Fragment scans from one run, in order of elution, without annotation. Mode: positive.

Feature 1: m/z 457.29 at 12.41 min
{100.0775, 100}
{230.1883, 49}
{439.1058, 9}
{72.0824, 9}
{86.0977, 9}
{72.8803, 7}
{74.0979, 7}
{89.9766, 6}
{84.0825, 6}

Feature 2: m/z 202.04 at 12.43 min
{173.0617, 100}
{145.0662, 32}
{115.0561, 28}
{81.0715, 14}
{55.0558, 13}
{175.0343, 12}
{79.0557, 12}
{91.0560, 12}
{174.0653, 10}
{117.0720, 10}
{155.0510, 9}
{133.0519, 9}
{95.0874, 8}
{129.0715, 8}

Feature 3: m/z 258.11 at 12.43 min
{104.1088, 100}
{147.0459, 56}
{175.0414, 41}
{125.0020, 27}
{86.0981, 23}
{258.1131, 18}
{76.0410, 17}
{60.0823, 16}
{91.0560, 14}
{67.0558, 8}
{75.0277, 8}
{95.0873, 8}
{81.0718, 7}
{184.0759, 6}

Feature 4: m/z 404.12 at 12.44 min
{84.0825, 100}
{149.0469, 32}
{97.0302, 18}
{151.0261, 17}
{91.0558, 10}
{361.2413, 10}
{274.1116, 10}
{150.0465, 10}
{114.0568, 9}
{167.0728, 8}
{360.2408, 8}
{72.0459, 7}
{276.1625, 7}
{151.0435, 6}

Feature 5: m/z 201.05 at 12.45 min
{173.0620, 100}
{145.0671, 41}
{117.0716, 27}
{115.0565, 25}
{108.0464, 13}
{88.0774, 12}
{127.0565, 11}
{102.0930, 11}
{57.0716, 10}
{131.0515, 10}
{103.0559, 10}
{105.0718, 9}
{137.9657, 9}
{145.1037, 9}

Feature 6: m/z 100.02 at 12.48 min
{69.0351, 100}
{55.0558, 82}
{83.0872, 74}
{81.0716, 22}
{83.0510, 12}
{58.0667, 10}
{59.0507, 9}
{70.0383, 8}
{71.0508, 8}
{79.0555, 8}
{89.9770, 6}
{53.0401, 5}
{60.9002, 5}

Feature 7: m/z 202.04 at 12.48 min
{173.0618, 100}
{145.0666, 47}
{174.0655, 25}
{175.0352, 24}
{117.0719, 22}
{55.0557, 21}
{108.0462, 20}
{105.0718, 19}
{68.9987, 17}
{103.0562, 17}
{125.0982, 16}
{91.0559, 10}
{95.0872, 10}
{81.0715, 10}

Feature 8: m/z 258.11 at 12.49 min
{104.1087, 100}
{147.0459, 40}
{175.0409, 33}
{125.0017, 19}
{86.0980, 18}
{258.1125, 18}
{76.0408, 16}
{91.0559, 7}
{60.0821, 6}
{81.0716, 6}
{95.0871, 6}
{184.0760, 5}
{72.8809, 5}

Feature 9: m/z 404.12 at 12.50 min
{84.0825, 100}
{149.0468, 41}
{151.0263, 20}
{97.0302, 19}
{150.0466, 16}
{361.2433, 15}
{72.0460, 12}
{276.1613, 11}
{274.1098, 10}
{151.0426, 10}
{91.0560, 9}
{360.2377, 8}
{167.0730, 7}
{114.0569, 7}

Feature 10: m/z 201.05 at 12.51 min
{173.0618, 100}
{145.0666, 42}
{117.0720, 26}
{88.0774, 16}
{108.0463, 15}
{115.0561, 15}
{91.0558, 8}
{81.0715, 7}
{175.0347, 7}
{69.0715, 7}
{98.9860, 7}
{127.0560, 7}
{67.0556, 7}
{155.0512, 6}

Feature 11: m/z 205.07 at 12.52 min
{149.0253, 100}
{85.0300, 35}
{145.0668, 30}
{57.0713, 26}
{187.0784, 20}
{115.0559, 12}
{117.0719, 11}
{173.0622, 8}
{113.8753, 8}
{121.0302, 8}
{65.0401, 7}
{60.0821, 7}
{150.0286, 7}
{141.0141, 5}

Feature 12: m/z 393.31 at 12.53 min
{357.2374, 100}
{137.0620, 69}
{150.0289, 39}
{149.0253, 37}
{148.0656, 24}
{84.0825, 23}
{191.0840, 22}
{131.0872, 22}
{244.1053, 20}
{200.0777, 19}
{161.0612, 18}
{375.2530, 15}
{217.0808, 14}
{114.0930, 13}

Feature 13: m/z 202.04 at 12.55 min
{173.0618, 100}
{145.0668, 51}
{175.0344, 32}
{117.0716, 26}
{108.0462, 26}
{98.9858, 23}
{115.0559, 22}
{174.0651, 20}
{67.0556, 20}
{81.0713, 19}
{55.0556, 16}
{68.9985, 16}
{129.0718, 16}
{97.1026, 16}

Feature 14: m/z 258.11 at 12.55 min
{104.1087, 100}
{147.0459, 37}
{175.0409, 31}
{125.0018, 20}
{86.0982, 20}
{76.0408, 17}
{258.1130, 17}
{60.0823, 11}
{75.0276, 10}
{93.0716, 10}
{91.0559, 10}
{81.0714, 9}
{184.0756, 8}
{95.0873, 6}

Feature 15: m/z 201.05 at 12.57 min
{173.0618, 100}
{145.0665, 39}
{117.0715, 25}
{115.0559, 20}
{88.0775, 20}
{108.0463, 17}
{95.0870, 13}
{69.0713, 13}
{175.0346, 12}
{55.0555, 12}
{91.0556, 12}
{81.0714, 12}
{127.0558, 12}
{57.0711, 11}

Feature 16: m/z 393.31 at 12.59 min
{131.0873, 100}
{133.0302, 94}
{357.2363, 72}
{231.1410, 33}
{145.1033, 32}
{161.0625, 27}
{91.0559, 17}
{137.0618, 16}
{148.0653, 16}
{117.0722, 15}
{200.0784, 15}
{149.0258, 14}
{356.2430, 12}
{84.0827, 12}

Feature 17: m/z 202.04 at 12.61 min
{173.0619, 100}
{145.0665, 51}
{175.0343, 34}
{117.0715, 34}
{98.9859, 31}
{174.0652, 28}
{81.0713, 27}
{115.0557, 27}
{55.0555, 26}
{125.0978, 23}
{67.0555, 22}
{157.0513, 21}
{105.0713, 21}
{68.9985, 21}

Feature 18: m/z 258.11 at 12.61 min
{104.1088, 100}
{125.0016, 22}
{86.0983, 20}
{147.0462, 20}
{175.0410, 20}
{258.1137, 17}
{76.0409, 13}
{91.0560, 12}
{81.0716, 10}
{161.0614, 9}
{111.0823, 6}
{95.0870, 5}
{159.0462, 5}
{60.0823, 5}

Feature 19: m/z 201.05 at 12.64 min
{173.0618, 100}
{145.0667, 58}
{88.0774, 39}
{98.9859, 31}
{117.0718, 30}
{102.0932, 24}
{57.0715, 22}
{95.0874, 22}
{108.0462, 21}
{115.0558, 21}
{81.0715, 20}
{175.0346, 17}
{91.0559, 16}
{67.0557, 16}

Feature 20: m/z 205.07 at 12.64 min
{149.0253, 100}
{85.0302, 42}
{187.0779, 23}
{57.0714, 12}
{145.0672, 11}
{117.0720, 10}
{115.0567, 9}
{60.0460, 8}
{159.0819, 7}
{89.9776, 6}
{60.0822, 5}
{55.0524, 5}
{54.0623, 4}

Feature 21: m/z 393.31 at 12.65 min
{131.0873, 100}
{133.0301, 91}
{231.1401, 43}
{357.2369, 32}
{145.1030, 28}
{91.0559, 24}
{161.0614, 22}
{117.0716, 18}
{131.0507, 16}
{74.0617, 16}
{137.0615, 16}
{149.0610, 14}
{147.0456, 13}
{213.1303, 13}

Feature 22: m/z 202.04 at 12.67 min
{173.0616, 100}
{145.0664, 66}
{117.0716, 43}
{175.0339, 39}
{108.0463, 27}
{55.0556, 27}
{157.0516, 27}
{81.0714, 27}
{79.0558, 23}
{105.0717, 23}
{174.0649, 23}
{107.0874, 22}
{97.1029, 21}
{125.0978, 20}

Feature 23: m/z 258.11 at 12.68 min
{104.1086, 100}
{258.1131, 22}
{86.0981, 21}
{147.0461, 17}
{125.0016, 17}
{175.0406, 16}
{76.0408, 11}
{241.1255, 10}
{93.0716, 10}
{159.0461, 10}
{111.0823, 10}
{60.0821, 9}
{161.0616, 9}
{91.0558, 9}

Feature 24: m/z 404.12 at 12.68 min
{149.0468, 100}
{84.0824, 65}
{151.0263, 57}
{361.2440, 38}
{167.0727, 34}
{150.0461, 33}
{97.0301, 32}
{151.0429, 24}
{360.2433, 21}
{114.0567, 19}
{72.0460, 19}
{152.0267, 18}
{91.0559, 17}
{274.1102, 16}

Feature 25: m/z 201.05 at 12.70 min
{173.0617, 100}
{145.0666, 75}
{98.9859, 28}
{88.0773, 28}
{117.0716, 27}
{67.0558, 20}
{81.0714, 19}
{95.0872, 19}
{108.0459, 18}
{57.0714, 18}
{115.0558, 16}
{102.0930, 16}
{175.0343, 15}
{127.0559, 14}

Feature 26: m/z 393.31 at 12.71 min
{131.0874, 100}
{133.0302, 85}
{231.1405, 38}
{91.0560, 26}
{145.1032, 24}
{74.0617, 22}
{161.0614, 22}
{117.0716, 19}
{149.0615, 16}
{131.0511, 14}
{120.0672, 10}
{132.0907, 10}
{134.0337, 10}
{232.1439, 10}

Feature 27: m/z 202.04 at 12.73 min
{173.0620, 100}
{145.0665, 85}
{117.0718, 39}
{175.0339, 36}
{174.0659, 29}
{108.0464, 27}
{55.0557, 25}
{115.0563, 24}
{91.0559, 23}
{145.1035, 21}
{157.0521, 20}
{68.9989, 18}
{146.0705, 12}
{81.0716, 12}

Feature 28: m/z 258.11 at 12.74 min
{104.1087, 100}
{125.0016, 18}
{258.1116, 15}
{86.0979, 14}
{76.0408, 12}
{147.0460, 12}
{175.0412, 11}
{60.0822, 11}
{93.0716, 10}
{111.0823, 10}
{159.0460, 10}
{91.0559, 10}
{184.0759, 9}
{81.0719, 7}

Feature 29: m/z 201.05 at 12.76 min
{173.0618, 100}
{145.0667, 88}
{117.0715, 40}
{88.0774, 30}
{95.0871, 23}
{55.0556, 22}
{108.0458, 20}
{81.0714, 14}
{67.0557, 12}
{102.0932, 12}
{57.0713, 9}
{69.0715, 9}
{131.0513, 8}
{175.0346, 8}

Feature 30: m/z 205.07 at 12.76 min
{149.0252, 100}
{85.0303, 34}
{145.0670, 20}
{57.0714, 20}
{87.0458, 20}
{187.0780, 18}
{121.0307, 9}
{115.0561, 7}
{65.0403, 6}
{161.0626, 5}
{91.0561, 5}
{184.1797, 5}
{60.0459, 4}
{81.0354, 4}

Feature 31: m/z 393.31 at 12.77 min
{131.0874, 100}
{133.0302, 83}
{231.1404, 42}
{145.1031, 26}
{161.0617, 23}
{91.0560, 22}
{74.0617, 18}
{149.0615, 17}
{117.0715, 15}
{132.0907, 13}
{213.1295, 12}
{105.0718, 12}
{131.0510, 11}
{147.0466, 11}

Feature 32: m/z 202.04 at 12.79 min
{173.0618, 100}
{145.0668, 95}
{117.0716, 55}
{175.0343, 30}
{91.0559, 29}
{157.0517, 28}
{127.0563, 27}
{115.0560, 26}
{174.0655, 23}
{67.0557, 21}
{131.0870, 21}
{108.0459, 20}
{95.0870, 20}
{146.0700, 19}

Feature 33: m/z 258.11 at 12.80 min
{104.1087, 100}
{125.0017, 21}
{86.0981, 16}
{76.0409, 16}
{258.1133, 15}
{60.0821, 11}
{175.0416, 11}
{95.0871, 10}
{159.0460, 10}
{241.1252, 9}
{147.0458, 9}
{111.0822, 7}
{67.0559, 7}
{161.0618, 5}

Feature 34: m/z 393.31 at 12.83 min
{131.0874, 100}
{133.0303, 89}
{231.1404, 41}
{161.0620, 30}
{145.1031, 26}
{91.0562, 19}
{149.0615, 18}
{74.0617, 18}
{117.0717, 17}
{131.0508, 16}
{132.0912, 16}
{105.0716, 12}
{149.0255, 12}
{213.1304, 11}

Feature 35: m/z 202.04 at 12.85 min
{145.0669, 100}
{173.0621, 94}
{117.0721, 42}
{157.0519, 42}
{175.0358, 34}
{91.0562, 30}
{81.0716, 29}
{108.0462, 29}
{67.0559, 15}
{133.0517, 15}
{69.0716, 14}
{98.9858, 14}
{115.0410, 14}
{129.0200, 13}

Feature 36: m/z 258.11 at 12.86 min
{104.1088, 100}
{125.0019, 25}
{86.0982, 20}
{76.0411, 17}
{258.1135, 11}
{81.0716, 10}
{95.0871, 10}
{60.0823, 9}
{184.0766, 9}
{161.0619, 9}
{75.0277, 9}
{57.0714, 8}
{79.0559, 5}
{67.0559, 5}

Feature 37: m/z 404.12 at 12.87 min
{149.0469, 100}
{151.0262, 58}
{84.0826, 43}
{150.0470, 37}
{361.2426, 35}
{360.2421, 33}
{97.0302, 31}
{152.0260, 23}
{151.0434, 23}
{167.0727, 19}
{169.0371, 15}
{167.0583, 15}
{362.2448, 13}
{82.0668, 12}

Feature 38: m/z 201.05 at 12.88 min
{145.0667, 100}
{173.0616, 89}
{81.0714, 44}
{67.0556, 38}
{117.0718, 35}
{98.9858, 33}
{95.0873, 33}
{88.0772, 31}
{55.0556, 28}
{108.0461, 28}
{91.0557, 27}
{57.0713, 17}
{69.0714, 15}
{127.0558, 13}

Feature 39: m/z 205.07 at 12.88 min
{149.0253, 100}
{85.0300, 34}
{57.0713, 24}
{187.0783, 9}
{121.0302, 8}
{72.8807, 7}
{115.0564, 7}
{145.0670, 7}
{87.0459, 7}
{81.0350, 7}
{149.0981, 6}
{122.9541, 6}
{92.9362, 6}
{65.0400, 5}

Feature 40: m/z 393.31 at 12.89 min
{131.0874, 100}
{133.0303, 78}
{145.1037, 28}
{74.0617, 26}
{231.1414, 26}
{161.0622, 24}
{91.0559, 23}
{149.0257, 12}
{117.0720, 11}
{149.0623, 11}
{84.0827, 11}
{134.0336, 11}
{120.0675, 10}
{131.0514, 8}

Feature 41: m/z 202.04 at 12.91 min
{145.0666, 100}
{173.0622, 73}
{117.0719, 45}
{175.0343, 44}
{157.0513, 36}
{81.0717, 31}
{133.0515, 30}
{108.0460, 30}
{55.0555, 24}
{115.0404, 24}
{67.0556, 24}
{98.9857, 23}
{91.0558, 23}
{68.9984, 20}

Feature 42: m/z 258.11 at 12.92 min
{104.1088, 100}
{125.0015, 21}
{86.0983, 19}
{258.1129, 15}
{60.0824, 11}
{76.0409, 11}
{91.0561, 8}
{95.0876, 5}
{67.0558, 5}
{57.0714, 4}
{184.0763, 4}
{157.0670, 4}

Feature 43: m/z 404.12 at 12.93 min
{149.0468, 100}
{84.0825, 72}
{151.0262, 50}
{150.0469, 33}
{361.2424, 30}
{97.0301, 23}
{360.2396, 20}
{152.0268, 20}
{151.0439, 19}
{167.0728, 14}
{82.0669, 14}
{167.0580, 13}
{91.0561, 7}
{329.0833, 7}

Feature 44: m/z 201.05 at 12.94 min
{145.0666, 100}
{173.0617, 83}
{88.0774, 51}
{108.0463, 50}
{95.0872, 39}
{67.0558, 39}
{81.0715, 38}
{117.0716, 35}
{98.9859, 31}
{55.0557, 21}
{102.0933, 20}
{175.0348, 19}
{69.0714, 19}
{127.0563, 18}

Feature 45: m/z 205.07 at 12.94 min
{149.0256, 100}
{85.0302, 37}
{57.0714, 16}
{89.9771, 8}
{121.0298, 8}
{91.0557, 8}
{121.0666, 8}
{113.8760, 7}
{105.0712, 7}
{65.0402, 7}
{93.0367, 6}

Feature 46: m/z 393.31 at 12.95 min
{191.0836, 100}
{133.0303, 61}
{347.2395, 26}
{363.2298, 24}
{131.0878, 20}
{231.1420, 16}
{181.1979, 15}
{72.8802, 14}
{89.9773, 12}

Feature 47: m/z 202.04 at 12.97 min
{145.0667, 100}
{175.0341, 76}
{173.0615, 68}
{108.0460, 55}
{95.0873, 52}
{117.0715, 51}
{81.0712, 50}
{67.0556, 42}
{55.0555, 39}
{157.0512, 36}
{115.0407, 34}
{91.0559, 34}
{131.0870, 34}
{133.0512, 33}

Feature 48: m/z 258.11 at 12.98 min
{104.1089, 100}
{125.0017, 23}
{86.0984, 17}
{76.0409, 12}
{60.0823, 10}
{95.0874, 10}
{184.0760, 9}
{81.0716, 8}
{241.1250, 8}
{93.0717, 8}
{57.0715, 7}
{67.0558, 5}

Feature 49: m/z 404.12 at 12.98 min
{149.0469, 100}
{84.0825, 62}
{151.0261, 60}
{361.2432, 40}
{150.0463, 32}
{360.2408, 32}
{97.0304, 29}
{167.0730, 20}
{167.0576, 18}
{151.0437, 17}
{372.0995, 16}
{362.2425, 15}
{152.0262, 8}
{121.0665, 7}

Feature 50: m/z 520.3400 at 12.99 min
{84.0824, 100}
{262.1837, 16}
{73.0300, 14}
{89.0614, 12}
{149.0475, 6}
{73.0485, 6}
{74.0980, 5}
{162.0574, 5}
{281.0554, 5}
{70.0667, 4}
{67.0557, 4}

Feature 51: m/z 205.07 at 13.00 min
{149.0250, 100}
{85.0300, 27}
{162.0574, 23}
{57.0714, 13}
{121.0305, 8}
{72.8815, 8}
{121.0667, 8}
{66.9670, 6}
{95.9644, 6}
{79.0569, 5}
{81.0723, 5}
{86.0338, 5}

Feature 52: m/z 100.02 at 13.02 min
{69.0352, 100}
{55.0559, 85}
{83.0872, 84}
{83.0507, 31}
{81.0715, 24}
{58.0665, 22}
{71.0507, 18}
{53.0400, 7}
{59.0506, 7}
{89.9774, 7}
{70.0385, 6}
{79.0558, 6}
{72.8815, 5}
{89.0030, 5}

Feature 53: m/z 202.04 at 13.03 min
{145.0666, 100}
{95.0873, 81}
{173.0623, 60}
{175.0348, 44}
{81.0714, 42}
{98.9858, 42}
{117.0718, 36}
{67.0559, 34}
{108.0460, 23}
{157.0668, 22}
{91.0558, 20}
{115.0409, 20}
{69.0713, 20}
{109.1030, 20}

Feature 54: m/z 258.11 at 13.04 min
{104.1087, 100}
{86.0980, 19}
{125.0017, 18}
{258.1122, 18}
{76.0410, 10}
{81.0715, 9}
{60.0823, 9}
{67.0558, 9}
{95.0874, 8}
{57.0714, 8}

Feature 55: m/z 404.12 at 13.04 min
{149.0468, 100}
{151.0261, 56}
{361.2429, 32}
{150.0469, 27}
{84.0826, 24}
{360.2423, 24}
{151.0433, 19}
{97.0302, 18}
{152.0256, 13}
{167.0579, 10}
{362.2426, 10}
{74.0980, 10}
{372.1024, 9}
{169.0370, 8}

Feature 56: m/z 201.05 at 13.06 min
{95.0874, 100}
{145.0671, 83}
{173.0623, 73}
{55.0194, 70}
{88.0776, 58}
{157.0675, 55}
{102.0932, 30}
{81.0716, 27}
{108.0463, 25}
{91.0563, 25}
{67.0559, 23}
{131.0515, 22}
{117.0715, 20}
{98.9862, 20}

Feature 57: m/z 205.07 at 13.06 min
{149.0253, 100}
{85.0304, 36}
{121.0669, 24}
{121.0306, 17}
{57.0715, 16}
{91.0559, 9}
{81.0715, 8}
{60.0459, 8}
{162.0574, 7}
{79.0559, 6}
{145.0666, 6}
{131.0883, 5}
{187.1161, 5}
{156.9919, 5}

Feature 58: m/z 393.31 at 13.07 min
{191.0833, 100}
{74.0983, 67}
{347.2346, 39}
{260.1670, 15}
{131.0874, 14}
{363.2303, 14}
{288.2001, 12}
{133.0668, 11}
{162.0811, 11}
{172.0777, 10}
{350.9296, 10}
{67.0558, 9}
{213.8342, 9}
{149.0256, 9}

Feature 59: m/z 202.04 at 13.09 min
{145.0670, 100}
{175.0347, 55}
{95.0872, 41}
{173.0619, 37}
{55.0193, 36}
{67.0557, 35}
{113.8757, 32}
{129.0712, 30}
{108.0458, 27}
{157.0665, 26}
{68.9981, 25}
{169.1887, 24}
{142.0793, 23}
{81.1113, 22}

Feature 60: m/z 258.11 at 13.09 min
{104.1089, 100}
{258.1133, 18}
{125.0019, 17}
{86.0984, 16}
{76.0411, 12}
{60.0823, 10}
{81.0716, 8}
{57.0714, 8}
{95.0872, 7}
{184.0760, 7}
{91.0561, 6}

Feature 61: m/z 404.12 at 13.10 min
{149.0469, 100}
{151.0263, 63}
{361.2430, 36}
{150.0473, 35}
{360.2415, 29}
{84.0826, 26}
{151.0433, 19}
{97.0304, 18}
{167.0579, 15}
{362.2404, 13}
{372.1034, 13}
{152.0271, 12}
{153.0233, 10}
{169.0376, 10}

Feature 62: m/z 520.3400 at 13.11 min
{84.0825, 100}
{262.1828, 19}
{73.0301, 15}
{89.0615, 12}
{133.0876, 6}
{82.0669, 5}
{345.2569, 4}
{87.0456, 4}
{327.2440, 4}

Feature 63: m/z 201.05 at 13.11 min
{145.0673, 100}
{95.0872, 99}
{157.0673, 86}
{88.0775, 41}
{55.0193, 36}
{173.0628, 31}
{67.0557, 29}
{113.8766, 21}
{117.0717, 21}
{91.0557, 21}
{81.0716, 21}
{89.9778, 19}
{131.0513, 18}
{114.9502, 18}

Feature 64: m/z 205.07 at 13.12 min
{149.0253, 100}
{85.0300, 30}
{121.0668, 23}
{121.0301, 10}
{57.0714, 10}
{190.0651, 7}
{113.8772, 6}
{150.0293, 6}
{187.1137, 6}
{89.9782, 5}
{81.0355, 4}

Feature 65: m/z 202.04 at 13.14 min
{157.0671, 100}
{108.0463, 98}
{145.0667, 86}
{131.0879, 75}
{119.0871, 69}
{200.2574, 66}
{134.1741, 63}
{67.0557, 62}
{95.0869, 62}
{177.9913, 55}
{149.0168, 54}
{114.0214, 51}
{75.8803, 48}
{73.9900, 47}

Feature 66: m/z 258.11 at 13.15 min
{104.1087, 100}
{239.0495, 27}
{211.0546, 25}
{176.0852, 21}
{125.0017, 19}
{258.1116, 19}
{86.0981, 19}
{161.0617, 17}
{241.0469, 12}
{213.0533, 10}
{177.0573, 10}
{60.0823, 9}
{67.0558, 9}
{95.0874, 6}

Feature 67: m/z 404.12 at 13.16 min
{149.0467, 100}
{151.0262, 56}
{361.2426, 36}
{360.2413, 35}
{150.0468, 31}
{84.0825, 25}
{151.0416, 25}
{152.0269, 15}
{97.0302, 14}
{167.0577, 14}
{372.1020, 14}
{362.2411, 13}
{169.0370, 11}
{74.0979, 9}

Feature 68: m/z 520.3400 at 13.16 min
{84.0825, 100}
{262.1830, 19}
{89.0614, 12}
{84.0461, 11}
{73.0300, 10}
{83.0621, 5}

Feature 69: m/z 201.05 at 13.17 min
{145.0668, 100}
{173.0621, 68}
{157.0665, 38}
{95.0871, 34}
{108.0459, 32}
{117.0721, 28}
{55.0193, 24}
{88.0773, 23}
{81.0713, 23}
{119.0875, 23}
{72.8806, 22}
{67.0558, 21}
{91.0560, 16}
{98.9860, 16}

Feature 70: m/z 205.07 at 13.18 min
{149.0252, 100}
{85.0302, 39}
{57.0714, 33}
{121.0668, 25}
{121.0305, 10}
{60.0460, 8}
{91.0561, 8}
{162.0580, 7}
{145.0657, 6}
{131.0879, 6}
{150.0284, 6}
{93.0716, 6}
{205.0719, 5}
{159.1194, 5}

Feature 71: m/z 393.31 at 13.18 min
{74.0982, 100}
{100.1137, 47}
{162.0566, 36}
{149.0257, 31}
{260.1685, 26}
{84.0826, 25}
{151.0415, 24}
{374.2003, 22}
{83.0871, 21}
{131.0880, 18}
{67.0558, 13}
{161.0619, 12}
{95.0873, 12}
{295.1351, 10}

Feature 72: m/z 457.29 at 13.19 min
{162.0572, 100}
{274.1834, 30}
{74.0980, 15}
{302.1780, 7}
{110.0731, 5}
{72.0824, 5}
{81.0715, 5}
{72.8815, 4}

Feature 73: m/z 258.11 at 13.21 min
{104.1088, 100}
{239.0499, 38}
{211.0540, 33}
{176.0852, 29}
{161.0617, 21}
{258.1114, 18}
{125.0015, 17}
{86.0980, 15}
{241.0476, 12}
{213.0523, 11}
{76.0409, 10}
{212.0583, 10}
{81.0715, 9}
{231.1048, 8}

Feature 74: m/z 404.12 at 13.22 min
{149.0468, 100}
{151.0263, 40}
{151.0422, 38}
{150.0468, 30}
{361.2421, 26}
{84.0826, 20}
{360.2415, 20}
{372.0998, 12}
{97.0302, 11}
{152.0260, 10}
{153.0231, 10}
{167.0580, 10}
{74.0982, 6}
{362.2391, 5}

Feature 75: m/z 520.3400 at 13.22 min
{84.0825, 100}
{262.1832, 24}
{84.0462, 19}
{162.0580, 7}
{502.2981, 6}

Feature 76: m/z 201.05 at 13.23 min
{145.0667, 100}
{173.0628, 62}
{95.0875, 49}
{88.0773, 46}
{117.0717, 45}
{108.0461, 33}
{98.9861, 29}
{157.0669, 28}
{55.0194, 25}
{67.0558, 25}
{81.0718, 25}
{69.0716, 25}
{102.0932, 22}
{91.0560, 18}

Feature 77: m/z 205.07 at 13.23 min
{149.0249, 100}
{85.0301, 32}
{91.0557, 17}
{121.0666, 15}
{57.0714, 13}
{121.0305, 12}
{190.0641, 12}
{93.0720, 11}
{122.1617, 10}
{160.8722, 10}
{70.9964, 8}
{67.0193, 8}
{60.0823, 8}
{91.8817, 7}

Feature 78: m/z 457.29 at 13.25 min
{162.0569, 100}
{274.1829, 28}
{74.0980, 15}
{110.0731, 13}
{165.0569, 12}
{302.1793, 11}

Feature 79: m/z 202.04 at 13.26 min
{145.0665, 100}
{173.0624, 60}
{117.0718, 50}
{81.0716, 45}
{95.0874, 41}
{108.0459, 34}
{67.0558, 25}
{157.0528, 25}
{175.0356, 25}
{55.0558, 24}
{91.0561, 24}
{127.0565, 23}
{157.0670, 22}
{105.0716, 20}

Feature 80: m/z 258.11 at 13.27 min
{104.1088, 100}
{239.0494, 36}
{211.0542, 25}
{176.0854, 25}
{231.1043, 19}
{161.0614, 18}
{125.0017, 18}
{86.0981, 17}
{177.0567, 14}
{203.1094, 14}
{258.1122, 13}
{213.0517, 11}
{241.0479, 11}
{81.0715, 10}

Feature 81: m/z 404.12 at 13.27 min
{149.0469, 100}
{151.0264, 50}
{151.0412, 41}
{360.2398, 38}
{361.2440, 38}
{150.0468, 28}
{372.1024, 21}
{84.0825, 19}
{362.2419, 19}
{167.0580, 14}
{74.0980, 9}
{95.0874, 8}
{97.0304, 8}
{169.0373, 7}

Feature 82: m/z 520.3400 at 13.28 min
{84.0826, 100}
{262.1830, 20}
{84.0462, 18}
{162.0569, 8}
{502.2957, 8}
{67.0560, 6}
{73.0300, 5}
{335.2616, 4}

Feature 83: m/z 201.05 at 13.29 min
{145.0667, 100}
{117.0716, 53}
{88.0773, 48}
{95.0873, 29}
{67.0557, 27}
{108.0462, 24}
{57.0713, 23}
{173.0625, 23}
{55.0193, 21}
{69.0713, 18}
{102.0932, 18}
{81.0713, 17}
{72.8817, 16}
{157.0675, 15}

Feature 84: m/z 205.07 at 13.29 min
{149.0252, 100}
{85.0300, 29}
{121.0668, 13}
{93.0716, 9}
{121.0303, 9}
{57.0713, 9}
{105.0716, 8}
{91.0560, 8}
{113.8778, 8}
{89.9757, 7}
{67.0194, 7}
{190.0645, 7}
{159.1196, 6}
{177.0559, 5}

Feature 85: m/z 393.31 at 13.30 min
{191.0835, 100}
{347.2349, 63}
{363.2303, 17}
{89.9749, 13}
{113.8751, 11}
{160.0775, 11}

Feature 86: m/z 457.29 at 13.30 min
{162.0570, 100}
{274.1825, 32}
{110.0731, 15}
{165.0572, 9}
{302.1806, 8}
{74.0981, 8}
{181.0522, 6}

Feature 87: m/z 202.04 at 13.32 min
{145.0668, 100}
{175.0342, 86}
{95.0873, 84}
{81.0716, 70}
{108.0462, 68}
{67.0559, 67}
{98.9856, 53}
{157.0512, 51}
{173.0614, 50}
{117.0713, 49}
{55.0555, 47}
{109.1026, 46}
{69.0713, 45}
{131.0870, 41}

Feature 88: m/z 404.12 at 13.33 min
{149.0467, 100}
{151.0261, 58}
{361.2444, 37}
{150.0473, 29}
{189.1663, 27}
{151.0422, 26}
{95.0873, 26}
{360.2419, 24}
{81.0715, 23}
{119.0880, 11}
{152.0260, 11}
{93.0717, 11}
{139.1135, 10}
{362.2395, 10}

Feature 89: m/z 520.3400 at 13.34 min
{84.0825, 100}
{335.2605, 22}
{262.1839, 18}
{84.0460, 18}
{67.0558, 17}
{81.0716, 15}
{73.0483, 13}
{89.0615, 12}
{95.0872, 12}
{73.0300, 11}
{502.2994, 11}
{93.0715, 7}
{70.0667, 6}
{74.0980, 6}

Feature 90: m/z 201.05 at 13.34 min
{145.0671, 100}
{108.0462, 89}
{95.0876, 51}
{117.0717, 46}
{81.0716, 45}
{88.0776, 41}
{67.0558, 36}
{173.0620, 35}
{105.0718, 30}
{159.1193, 27}
{113.8766, 27}
{57.0714, 26}
{109.1034, 25}
{55.0558, 23}

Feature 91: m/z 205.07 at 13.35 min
{149.0253, 100}
{85.0301, 37}
{57.0713, 13}
{121.0304, 9}
{91.0556, 9}
{113.8752, 8}
{89.9750, 6}
{60.0823, 5}

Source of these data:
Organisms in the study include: Bacteria, Fungi
MS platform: Q Exactive Plus
Study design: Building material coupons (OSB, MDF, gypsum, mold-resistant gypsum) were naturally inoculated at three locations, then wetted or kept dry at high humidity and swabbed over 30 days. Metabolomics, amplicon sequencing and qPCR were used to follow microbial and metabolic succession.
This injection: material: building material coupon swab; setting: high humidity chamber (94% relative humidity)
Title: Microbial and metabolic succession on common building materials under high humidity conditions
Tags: metabolomics, built environment
Accession: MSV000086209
